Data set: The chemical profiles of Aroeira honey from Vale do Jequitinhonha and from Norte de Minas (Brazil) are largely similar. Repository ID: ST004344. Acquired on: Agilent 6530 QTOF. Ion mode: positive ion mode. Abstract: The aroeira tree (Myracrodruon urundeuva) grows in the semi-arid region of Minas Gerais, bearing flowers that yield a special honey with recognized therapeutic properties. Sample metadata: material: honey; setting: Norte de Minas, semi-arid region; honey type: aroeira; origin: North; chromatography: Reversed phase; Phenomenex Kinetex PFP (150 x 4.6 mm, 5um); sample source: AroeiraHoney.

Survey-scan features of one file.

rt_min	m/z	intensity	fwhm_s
5.23	114.948	1.1e3	8
5.26	112.956	1.6e3	15
5.26	126.949	1.4e3	8
5.26	132.104	1.2e3	6
5.26	111.043	1.0e3	6
5.26	314.124	1.0e3	6
5.27	100.933	2.1e3	26
5.27	382.147	1.0e3	9
5.28	150.091	2.3e3	6
5.28	230.137	2.1e3	5
5.28	296.113	1.8e3	9
5.28	259.080	1.2e3	6
5.28	115.039	1.0e3	11
5.29	132.044	1.6e3	4
5.29	365.106	1.3e3	18
5.30	204.061	1.2e3	5
5.31	175.088	2.6e3	4
5.31	130.065	1.9e3	5
5.32	203.081	2.0e3	4
5.32	158.061	1.5e3	11
5.32	175.920	1.1e3	16
5.33	241.155	3.4e3	28
5.33	170.996	1.2e3	15
5.33	300.148	1.2e3	3
5.33	233.138	1.1e3	4
5.33	186.969	1.1e3	4
5.34	154.975	1.1e3	9
5.34	120.081	1.0e3	12
5.35	137.964	1.6e3	8
5.35	129.102	1.2e3	6
5.35	273.184	1.2e3	3
5.36	122.097	3.4e3	3
5.36	109.944	2.3e3	3
5.36	122.964	1.9e3	4
5.36	106.973	1.1e3	10
5.36	303.148	1.1e3	4
5.37	279.159	1.6e3	22
5.38	329.174	2.0e3	6
5.38	255.267	1.1e3	8
5.38	216.121	1.1e3	10
5.38	126.968	1.1e3	41
5.38	287.113	9.8e2	8
5.39	149.061	1.7e3	3
5.40	456.209	1.2e3	14
5.41	316.994	1.0e3	7
5.42	237.087	3.4e3	5
5.42	259.068	1.4e3	2
5.42	158.996	1.1e3	12
5.43	128.050	2.0e3	8
5.43	142.124	1.3e3	5
5.43	178.097	1.1e3	8
5.43	198.932	1.0e3	10
5.44	114.949	1.4e3	7
5.44	118.066	1.3e3	4
5.44	148.041	1.0e3	10
5.44	478.390	1.5e3	7
5.44	179.072	1.0e3	15
5.44	441.296	1.0e3	24
5.45	182.997	2.8e3	6
5.45	145.050	1.3e3	6
5.45	239.995	1.0e3	5
5.46	141.960	1.3e3	5
5.47	167.035	1.5e3	26
5.47	365.109	1.2e3	5
5.47	216.125	1.1e3	6
5.47	174.992	1.0e3	8
5.49	371.317	1.1e3	4
5.49	329.088	1.0e3	10
5.50	118.085	2.0e3	7
5.50	299.117	1.4e3	5
5.50	150.112	1.2e3	2
5.50	167.032	1.0e3	4
5.51	344.134	1.5e3	7
5.51	122.053	1.2e3	8
5.51	141.004	1.0e3	3
5.53	405.126	1.1e3	7
5.54	456.209	1.4e3	6
5.54	158.155	1.2e3	6
5.54	203.080	1.0e3	6
5.54	413.220	9.8e2	8
5.55	133.929	1.9e3	5
5.55	122.968	1.9e3	5
5.55	124.039	1.7e3	4
5.55	109.944	1.4e3	6
5.55	263.104	1.2e3	5
5.55	151.031	1.1e3	9
5.55	214.142	1.1e3	4
5.55	137.046	4.2e3	7
5.55	122.097	2.4e3	7
5.55	297.241	2.2e3	12
5.55	279.159	2.0e3	5
5.55	105.035	1.0e3	7
5.55	123.118	1.0e3	4
5.56	329.173	2.2e3	11
5.56	194.118	1.9e3	15
5.56	221.094	1.1e3	6
5.56	252.169	1.1e3	5
5.56	273.180	1.1e3	4
5.57	121.029	2.8e3	13
5.57	279.160	1.6e3	47
